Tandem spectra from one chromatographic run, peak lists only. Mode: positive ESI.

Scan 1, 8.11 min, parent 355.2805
m/z 98.0484, intensity 39
m/z 111.1197, intensity 61
m/z 148.0871, intensity 39
m/z 171.1164, intensity 52
m/z 202.1322, intensity 48
m/z 215.1816, intensity 39
m/z 243.8812, intensity 41
m/z 244.2042, intensity 57
m/z 310.2717, intensity 49
m/z 355.2810, intensity 1000

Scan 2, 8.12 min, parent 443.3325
m/z 141.1030, intensity 43
m/z 149.0588, intensity 45
m/z 175.0158, intensity 42
m/z 193.0264, intensity 40
m/z 207.1342, intensity 42
m/z 247.0330, intensity 46
m/z 258.8086, intensity 40
m/z 385.1749, intensity 114
m/z 403.1888, intensity 41
m/z 443.3339, intensity 1000

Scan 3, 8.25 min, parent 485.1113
m/z 128.9556, intensity 520
m/z 140.0705, intensity 576
m/z 221.1388, intensity 488
m/z 227.0370, intensity 776
m/z 256.1609, intensity 552
m/z 259.0868, intensity 480
m/z 343.3445, intensity 544
m/z 347.2638, intensity 520
m/z 361.7971, intensity 512
m/z 485.1112, intensity 1000

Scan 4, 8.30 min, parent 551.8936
m/z 117.0898, intensity 1000
m/z 127.0351, intensity 581
m/z 153.0779, intensity 624
m/z 156.2000, intensity 616
m/z 233.1739, intensity 692
m/z 255.1615, intensity 804
m/z 298.3706, intensity 555
m/z 409.3056, intensity 581
m/z 440.1998, intensity 598
m/z 488.3190, intensity 607

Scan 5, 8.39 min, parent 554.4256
m/z 89.0622, intensity 522
m/z 133.0858, intensity 913
m/z 177.1132, intensity 732
m/z 183.2038, intensity 870
m/z 184.8947, intensity 551
m/z 195.1256, intensity 870
m/z 327.1973, intensity 1000
m/z 419.1816, intensity 899
m/z 439.1757, intensity 529
m/z 551.3679, intensity 594

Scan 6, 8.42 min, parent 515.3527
m/z 113.0623, intensity 70
m/z 148.8526, intensity 46
m/z 164.9222, intensity 50
m/z 182.8972, intensity 51
m/z 202.9868, intensity 51
m/z 219.0805, intensity 69
m/z 257.1325, intensity 73
m/z 257.9077, intensity 53
m/z 450.3512, intensity 52
m/z 515.3535, intensity 1000

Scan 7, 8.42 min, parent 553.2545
m/z 177.1159, intensity 67
m/z 229.1626, intensity 80
m/z 327.2035, intensity 134
m/z 355.2256, intensity 68
m/z 419.1788, intensity 216
m/z 420.1907, intensity 74
m/z 509.4143, intensity 65
m/z 550.6234, intensity 155
m/z 551.6715, intensity 100
m/z 553.2554, intensity 1000

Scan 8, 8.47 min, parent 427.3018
m/z 130.0529, intensity 72
m/z 152.0468, intensity 61
m/z 242.8456, intensity 60
m/z 286.9247, intensity 60
m/z 291.0102, intensity 58
m/z 297.1565, intensity 68
m/z 315.1582, intensity 66
m/z 329.1584, intensity 67
m/z 425.2884, intensity 67
m/z 427.3021, intensity 1000

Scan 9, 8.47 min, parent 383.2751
m/z 140.0636, intensity 96
m/z 141.0653, intensity 108
m/z 164.9376, intensity 89
m/z 169.1304, intensity 79
m/z 224.0783, intensity 72
m/z 265.1472, intensity 74
m/z 267.1385, intensity 72
m/z 307.1634, intensity 68
m/z 310.3174, intensity 68
m/z 383.2740, intensity 1000

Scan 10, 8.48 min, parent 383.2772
m/z 76.0447, intensity 101
m/z 129.0461, intensity 70
m/z 177.0703, intensity 65
m/z 193.0211, intensity 74
m/z 281.8260, intensity 81
m/z 341.2045, intensity 78
m/z 381.1872, intensity 73
m/z 381.2541, intensity 76
m/z 381.4434, intensity 76
m/z 383.2770, intensity 1000

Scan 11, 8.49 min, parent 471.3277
m/z 96.9238, intensity 73
m/z 116.9767, intensity 72
m/z 196.9265, intensity 82
m/z 198.8589, intensity 78
m/z 277.0773, intensity 72
m/z 323.3738, intensity 76
m/z 339.1586, intensity 73
m/z 340.2614, intensity 71
m/z 445.6809, intensity 74
m/z 471.3272, intensity 1000

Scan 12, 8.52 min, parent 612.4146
m/z 117.0910, intensity 67
m/z 118.0971, intensity 56
m/z 175.1335, intensity 66
m/z 310.3102, intensity 55
m/z 331.2032, intensity 51
m/z 440.2167, intensity 55
m/z 515.4652, intensity 55
m/z 609.3505, intensity 51
m/z 610.3395, intensity 65
m/z 612.4120, intensity 1000

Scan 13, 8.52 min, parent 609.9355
m/z 117.0917, intensity 656
m/z 133.9768, intensity 349
m/z 163.1161, intensity 376
m/z 163.9943, intensity 381
m/z 175.1340, intensity 1000
m/z 225.0166, intensity 355
m/z 227.9514, intensity 413
m/z 282.2835, intensity 719
m/z 299.3036, intensity 524
m/z 310.3079, intensity 587

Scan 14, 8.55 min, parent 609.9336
m/z 117.0892, intensity 590
m/z 175.1356, intensity 561
m/z 233.1776, intensity 486
m/z 233.2095, intensity 396
m/z 239.0930, intensity 472
m/z 282.2816, intensity 1000
m/z 310.3075, intensity 476
m/z 313.1964, intensity 420
m/z 324.3108, intensity 391
m/z 389.2521, intensity 675

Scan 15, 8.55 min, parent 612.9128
m/z 87.0454, intensity 112
m/z 105.0750, intensity 119
m/z 117.0903, intensity 155
m/z 184.8871, intensity 198
m/z 233.1686, intensity 167
m/z 281.1153, intensity 125
m/z 282.2814, intensity 185
m/z 391.1480, intensity 111
m/z 611.3949, intensity 260
m/z 612.9156, intensity 1000

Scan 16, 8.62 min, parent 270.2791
m/z 129.0664, intensity 105
m/z 148.0848, intensity 77
m/z 149.0856, intensity 91
m/z 160.0899, intensity 77
m/z 174.0807, intensity 98
m/z 189.1092, intensity 81
m/z 190.1102, intensity 88
m/z 225.0972, intensity 78
m/z 256.2663, intensity 76
m/z 270.2794, intensity 1000

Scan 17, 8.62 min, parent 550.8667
m/z 87.0472, intensity 1000
m/z 88.0484, intensity 625
m/z 91.0600, intensity 379
m/z 111.1157, intensity 340
m/z 115.0836, intensity 328
m/z 157.1257, intensity 302
m/z 341.1900, intensity 579
m/z 365.1669, intensity 319
m/z 430.2843, intensity 319
m/z 530.3383, intensity 298

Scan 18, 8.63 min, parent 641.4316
m/z 87.0459, intensity 44
m/z 117.0878, intensity 61
m/z 175.1335, intensity 128
m/z 177.1108, intensity 46
m/z 184.8855, intensity 42
m/z 313.1947, intensity 61
m/z 389.2546, intensity 51
m/z 414.1463, intensity 40
m/z 444.0750, intensity 46
m/z 641.4332, intensity 1000

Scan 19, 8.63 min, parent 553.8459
m/z 87.0448, intensity 327
m/z 95.0949, intensity 249
m/z 223.0608, intensity 374
m/z 225.0393, intensity 240
m/z 299.0559, intensity 260
m/z 300.0765, intensity 318
m/z 530.3359, intensity 265
m/z 550.6243, intensity 237
m/z 551.6276, intensity 332
m/z 553.8460, intensity 1000

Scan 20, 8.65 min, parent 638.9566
m/z 175.1358, intensity 1000
m/z 176.1391, intensity 701
m/z 215.1469, intensity 391
m/z 233.1799, intensity 353
m/z 301.2072, intensity 364
m/z 313.2177, intensity 603
m/z 430.6516, intensity 386
m/z 563.3704, intensity 549
m/z 603.4002, intensity 386
m/z 617.1971, intensity 370

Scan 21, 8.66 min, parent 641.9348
m/z 89.0661, intensity 81
m/z 117.0936, intensity 98
m/z 175.1328, intensity 150
m/z 184.8922, intensity 80
m/z 286.9956, intensity 73
m/z 331.2080, intensity 100
m/z 447.2856, intensity 86
m/z 563.3837, intensity 71
m/z 640.4240, intensity 144
m/z 641.9363, intensity 1000

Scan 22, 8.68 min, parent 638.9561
m/z 117.0902, intensity 1000
m/z 175.1289, intensity 454
m/z 215.1557, intensity 349
m/z 233.1821, intensity 399
m/z 302.8206, intensity 463
m/z 353.7439, intensity 349
m/z 371.2321, intensity 436
m/z 429.2791, intensity 362
m/z 581.2929, intensity 349
m/z 622.4185, intensity 353

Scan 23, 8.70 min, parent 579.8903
m/z 87.0446, intensity 1000
m/z 141.0938, intensity 231
m/z 145.0886, intensity 256
m/z 358.8057, intensity 224
m/z 381.2949, intensity 724
m/z 417.2409, intensity 292
m/z 418.2524, intensity 295
m/z 546.3763, intensity 244
m/z 559.0883, intensity 260
m/z 559.3613, intensity 638

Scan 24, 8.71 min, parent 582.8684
m/z 87.0444, intensity 382
m/z 329.2021, intensity 102
m/z 341.1892, intensity 87
m/z 399.2365, intensity 85
m/z 417.2438, intensity 88
m/z 481.0811, intensity 82
m/z 559.3611, intensity 288
m/z 559.8613, intensity 116
m/z 560.3616, intensity 95
m/z 582.8672, intensity 1000

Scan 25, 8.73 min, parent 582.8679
m/z 117.0907, intensity 255
m/z 184.8873, intensity 286
m/z 359.1975, intensity 295
m/z 427.3131, intensity 336
m/z 475.2891, intensity 271
m/z 559.3589, intensity 372
m/z 559.4160, intensity 243
m/z 559.8615, intensity 342
m/z 560.3735, intensity 308
m/z 582.8690, intensity 1000

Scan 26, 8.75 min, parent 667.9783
m/z 117.0926, intensity 987
m/z 175.1325, intensity 652
m/z 176.1408, intensity 292
m/z 186.1245, intensity 292
m/z 233.1779, intensity 363
m/z 255.1588, intensity 541
m/z 545.3634, intensity 510
m/z 558.0170, intensity 259
m/z 622.0258, intensity 1000
m/z 623.0373, intensity 340

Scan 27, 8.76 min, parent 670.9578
m/z 175.1311, intensity 49
m/z 184.8897, intensity 47
m/z 197.1140, intensity 43
m/z 233.1740, intensity 96
m/z 390.2477, intensity 43
m/z 430.2874, intensity 44
m/z 623.0893, intensity 51
m/z 669.1094, intensity 46
m/z 669.4464, intensity 66
m/z 670.9594, intensity 1000

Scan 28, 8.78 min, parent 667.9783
m/z 115.0753, intensity 212
m/z 117.0911, intensity 1000
m/z 175.1354, intensity 324
m/z 176.1350, intensity 200
m/z 233.1778, intensity 456
m/z 313.1984, intensity 174
m/z 331.2145, intensity 350
m/z 389.2532, intensity 255
m/z 622.0281, intensity 722
m/z 623.0370, intensity 189

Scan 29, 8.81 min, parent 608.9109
m/z 87.0474, intensity 994
m/z 242.8525, intensity 424
m/z 310.3078, intensity 330
m/z 359.2045, intensity 333
m/z 417.2444, intensity 324
m/z 565.3831, intensity 479
m/z 573.3596, intensity 336
m/z 588.3870, intensity 1000
m/z 588.8943, intensity 790
m/z 591.3652, intensity 348

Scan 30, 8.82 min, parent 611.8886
m/z 87.0471, intensity 68
m/z 255.1626, intensity 53
m/z 327.3440, intensity 55
m/z 359.2099, intensity 58
m/z 588.3871, intensity 68
m/z 588.8863, intensity 143
m/z 591.3705, intensity 64
m/z 609.3415, intensity 62
m/z 610.3323, intensity 74
m/z 611.8901, intensity 1000

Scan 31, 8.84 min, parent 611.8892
m/z 167.0509, intensity 244
m/z 197.1222, intensity 175
m/z 305.2994, intensity 169
m/z 355.0717, intensity 215
m/z 356.0648, intensity 173
m/z 476.5490, intensity 167
m/z 588.3898, intensity 415
m/z 588.8857, intensity 294
m/z 609.3412, intensity 307
m/z 611.8877, intensity 1000

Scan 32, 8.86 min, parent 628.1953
m/z 223.0634, intensity 756
m/z 225.0435, intensity 263
m/z 285.0105, intensity 582
m/z 299.0625, intensity 562
m/z 300.0618, intensity 288
m/z 355.0695, intensity 1000
m/z 356.0694, intensity 326
m/z 357.0679, intensity 217
m/z 359.0290, intensity 335
m/z 371.1002, intensity 267

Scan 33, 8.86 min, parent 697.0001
m/z 117.0923, intensity 1000
m/z 175.1335, intensity 955
m/z 186.1260, intensity 423
m/z 215.1425, intensity 255
m/z 233.1738, intensity 234
m/z 313.2010, intensity 389
m/z 389.2538, intensity 339
m/z 429.2787, intensity 280
m/z 505.3407, intensity 257
m/z 693.4749, intensity 239

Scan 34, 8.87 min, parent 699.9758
m/z 117.0919, intensity 97
m/z 175.1326, intensity 57
m/z 184.9185, intensity 37
m/z 233.1771, intensity 68
m/z 255.1565, intensity 51
m/z 273.1856, intensity 62
m/z 284.8246, intensity 50
m/z 331.2061, intensity 45
m/z 691.9256, intensity 33
m/z 699.9791, intensity 1000

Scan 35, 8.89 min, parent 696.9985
m/z 115.0740, intensity 376
m/z 117.0906, intensity 1000
m/z 175.1341, intensity 695
m/z 176.1380, intensity 315
m/z 233.1753, intensity 515
m/z 255.1550, intensity 337
m/z 371.2446, intensity 254
m/z 389.2542, intensity 272
m/z 487.3216, intensity 331
m/z 505.3357, intensity 333

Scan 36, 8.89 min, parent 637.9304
m/z 87.0463, intensity 1000
m/z 200.1206, intensity 216
m/z 203.1279, intensity 192
m/z 261.1696, intensity 217
m/z 341.1917, intensity 225
m/z 417.2419, intensity 194
m/z 515.3185, intensity 264
m/z 588.8868, intensity 251
m/z 617.4048, intensity 409
m/z 618.4075, intensity 217

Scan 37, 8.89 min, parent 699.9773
m/z 117.0919, intensity 111
m/z 175.1337, intensity 78
m/z 186.1222, intensity 65
m/z 233.1736, intensity 120
m/z 311.2991, intensity 80
m/z 331.2115, intensity 71
m/z 389.2466, intensity 61
m/z 505.3311, intensity 67
m/z 698.4642, intensity 225
m/z 699.9776, intensity 1000

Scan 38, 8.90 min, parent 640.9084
m/z 87.0468, intensity 330
m/z 133.0823, intensity 89
m/z 203.1263, intensity 137
m/z 261.1743, intensity 86
m/z 475.2823, intensity 103
m/z 533.3345, intensity 100
m/z 617.4028, intensity 205
m/z 617.9094, intensity 221
m/z 618.9159, intensity 84
m/z 640.9100, intensity 1000

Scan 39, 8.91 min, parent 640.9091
m/z 87.0455, intensity 261
m/z 175.1316, intensity 114
m/z 203.1254, intensity 74
m/z 233.1764, intensity 69
m/z 360.2046, intensity 69
m/z 417.2435, intensity 87
m/z 476.2919, intensity 67
m/z 617.4066, intensity 243
m/z 617.9046, intensity 86
m/z 640.9102, intensity 1000

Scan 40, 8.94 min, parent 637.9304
m/z 87.0466, intensity 1000
m/z 117.0912, intensity 500
m/z 169.0841, intensity 446
m/z 188.1529, intensity 466
m/z 200.1169, intensity 453
m/z 261.1700, intensity 669
m/z 467.9864, intensity 446
m/z 617.3987, intensity 642
m/z 618.3987, intensity 453
m/z 632.8122, intensity 439

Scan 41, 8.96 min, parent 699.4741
m/z 108.0837, intensity 110
m/z 109.1029, intensity 111
m/z 117.0932, intensity 113
m/z 155.1537, intensity 106
m/z 157.1259, intensity 123
m/z 164.0989, intensity 111
m/z 184.8851, intensity 200
m/z 200.1226, intensity 110
m/z 697.9445, intensity 108
m/z 699.4716, intensity 1000

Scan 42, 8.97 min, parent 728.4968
m/z 87.0448, intensity 49
m/z 117.0912, intensity 128
m/z 186.1278, intensity 53
m/z 195.0034, intensity 133
m/z 233.1733, intensity 57
m/z 371.2396, intensity 41
m/z 488.3178, intensity 35
m/z 537.4854, intensity 113
m/z 538.4885, intensity 33
m/z 728.4952, intensity 1000

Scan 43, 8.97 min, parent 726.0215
m/z 95.0853, intensity 271
m/z 117.0936, intensity 1000
m/z 118.0946, intensity 207
m/z 175.1324, intensity 532
m/z 233.1741, intensity 427
m/z 331.2054, intensity 223
m/z 371.2383, intensity 237
m/z 389.2495, intensity 221
m/z 537.4874, intensity 354
m/z 538.4912, intensity 263

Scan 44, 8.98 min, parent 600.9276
m/z 157.1245, intensity 546
m/z 158.9827, intensity 639
m/z 161.0623, intensity 672
m/z 162.9118, intensity 613
m/z 184.8869, intensity 706
m/z 284.8088, intensity 605
m/z 343.2199, intensity 1000
m/z 453.2588, intensity 580
m/z 582.3741, intensity 588
m/z 598.4280, intensity 605

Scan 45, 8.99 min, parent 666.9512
m/z 87.0459, intensity 1000
m/z 117.0922, intensity 293
m/z 175.1315, intensity 184
m/z 203.1285, intensity 510
m/z 204.1346, intensity 175
m/z 233.1742, intensity 176
m/z 261.1710, intensity 230
m/z 417.2462, intensity 248
m/z 622.0247, intensity 284
m/z 646.4282, intensity 418

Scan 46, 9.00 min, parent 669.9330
m/z 87.0443, intensity 228
m/z 88.0510, intensity 56
m/z 229.1427, intensity 55
m/z 417.2446, intensity 54
m/z 475.2856, intensity 55
m/z 622.0287, intensity 71
m/z 646.4266, intensity 125
m/z 646.9300, intensity 134
m/z 647.4294, intensity 85
m/z 669.9298, intensity 1000

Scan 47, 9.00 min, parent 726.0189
m/z 117.0919, intensity 1000
m/z 175.1334, intensity 595
m/z 186.1238, intensity 475
m/z 233.1753, intensity 420
m/z 291.2117, intensity 330
m/z 331.2112, intensity 248
m/z 447.2925, intensity 250
m/z 487.3324, intensity 181
m/z 537.4889, intensity 466
m/z 551.4990, intensity 254

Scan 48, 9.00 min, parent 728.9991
m/z 117.0920, intensity 92
m/z 175.1327, intensity 66
m/z 195.0033, intensity 123
m/z 233.1725, intensity 48
m/z 255.1602, intensity 65
m/z 389.2496, intensity 108
m/z 429.2816, intensity 46
m/z 537.4855, intensity 43
m/z 727.4854, intensity 102
m/z 728.9990, intensity 1000

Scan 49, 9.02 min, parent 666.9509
m/z 87.0464, intensity 1000
m/z 145.0853, intensity 317
m/z 175.1355, intensity 288
m/z 203.1280, intensity 412
m/z 341.1857, intensity 342
m/z 417.2426, intensity 322
m/z 622.0328, intensity 922
m/z 646.4235, intensity 461
m/z 646.9305, intensity 500
m/z 647.4363, intensity 295

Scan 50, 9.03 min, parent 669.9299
m/z 87.0473, intensity 103
m/z 200.1213, intensity 99
m/z 255.1490, intensity 100
m/z 475.2831, intensity 102
m/z 617.4084, intensity 99
m/z 622.0322, intensity 335
m/z 646.4277, intensity 133
m/z 646.9343, intensity 127
m/z 647.4293, intensity 95
m/z 669.9286, intensity 1000

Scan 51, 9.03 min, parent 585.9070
m/z 89.0567, intensity 312
m/z 117.0969, intensity 312
m/z 144.0822, intensity 329
m/z 157.1227, intensity 1000
m/z 215.1965, intensity 321
m/z 282.2928, intensity 312
m/z 558.0182, intensity 457
m/z 565.3870, intensity 367
m/z 565.8801, intensity 385
m/z 583.4289, intensity 363

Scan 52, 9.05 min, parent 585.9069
m/z 99.0787, intensity 768
m/z 182.8947, intensity 814
m/z 191.9015, intensity 768
m/z 223.1866, intensity 1000
m/z 268.1729, intensity 918
m/z 315.1231, intensity 732
m/z 356.9477, intensity 884
m/z 559.0149, intensity 860
m/z 567.3799, intensity 814
m/z 584.2684, intensity 732

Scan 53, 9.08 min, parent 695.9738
m/z 87.0462, intensity 1000
m/z 200.1180, intensity 378
m/z 203.1279, intensity 961
m/z 233.1711, intensity 684
m/z 261.1698, intensity 396
m/z 475.2917, intensity 405
m/z 515.3215, intensity 380
m/z 675.4462, intensity 771
m/z 675.9536, intensity 574
m/z 693.4866, intensity 339

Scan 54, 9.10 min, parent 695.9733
m/z 87.0454, intensity 1000
m/z 101.0973, intensity 232
m/z 117.0908, intensity 459
m/z 145.0853, intensity 284
m/z 200.1208, intensity 264
m/z 203.1291, intensity 480
m/z 417.2437, intensity 216
m/z 646.4232, intensity 220
m/z 675.4428, intensity 612
m/z 675.9432, intensity 465

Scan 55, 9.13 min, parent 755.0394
m/z 115.0762, intensity 270
m/z 117.0919, intensity 1000
m/z 157.1024, intensity 208
m/z 175.1326, intensity 649
m/z 176.1344, intensity 228
m/z 186.1216, intensity 302
m/z 195.0064, intensity 213
m/z 233.1758, intensity 557
m/z 255.1635, intensity 234
m/z 331.2081, intensity 427

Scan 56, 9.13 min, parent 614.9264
m/z 87.0487, intensity 413
m/z 99.0816, intensity 353
m/z 125.1001, intensity 335
m/z 157.1247, intensity 436
m/z 173.1247, intensity 358
m/z 286.8473, intensity 353
m/z 588.3882, intensity 408
m/z 594.3959, intensity 1000
m/z 612.4318, intensity 358
m/z 613.3998, intensity 362

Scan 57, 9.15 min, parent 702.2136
m/z 167.0571, intensity 179
m/z 223.0629, intensity 484
m/z 285.0073, intensity 354
m/z 299.0619, intensity 502
m/z 341.0167, intensity 157
m/z 355.0680, intensity 1000
m/z 356.0704, intensity 272
m/z 359.0273, intensity 441
m/z 371.1002, intensity 206
m/z 429.0900, intensity 296

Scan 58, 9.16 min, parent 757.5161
m/z 313.1950, intensity 71
m/z 387.2369, intensity 62
m/z 389.2496, intensity 88
m/z 429.2862, intensity 93
m/z 447.2916, intensity 77
m/z 465.3490, intensity 70
m/z 505.3359, intensity 75
m/z 621.4175, intensity 77
m/z 680.4736, intensity 60
m/z 757.5170, intensity 1000

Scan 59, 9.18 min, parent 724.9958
m/z 87.0471, intensity 1000
m/z 118.0934, intensity 151
m/z 145.0876, intensity 305
m/z 175.1363, intensity 205
m/z 258.1582, intensity 162
m/z 261.1674, intensity 361
m/z 417.2427, intensity 313
m/z 537.4905, intensity 207
m/z 704.4625, intensity 243
m/z 704.9653, intensity 206

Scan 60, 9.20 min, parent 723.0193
m/z 87.0464, intensity 1000
m/z 117.0929, intensity 295
m/z 175.1333, intensity 179
m/z 200.1205, intensity 343
m/z 203.1303, intensity 421
m/z 233.1772, intensity 173
m/z 319.2156, intensity 217
m/z 533.3307, intensity 144
m/z 551.5020, intensity 145
m/z 591.3729, intensity 227

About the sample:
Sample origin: Staphylococcus aureus
MS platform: maxis
Preparation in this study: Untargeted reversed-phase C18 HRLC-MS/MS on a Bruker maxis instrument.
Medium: CA-MHB
Title: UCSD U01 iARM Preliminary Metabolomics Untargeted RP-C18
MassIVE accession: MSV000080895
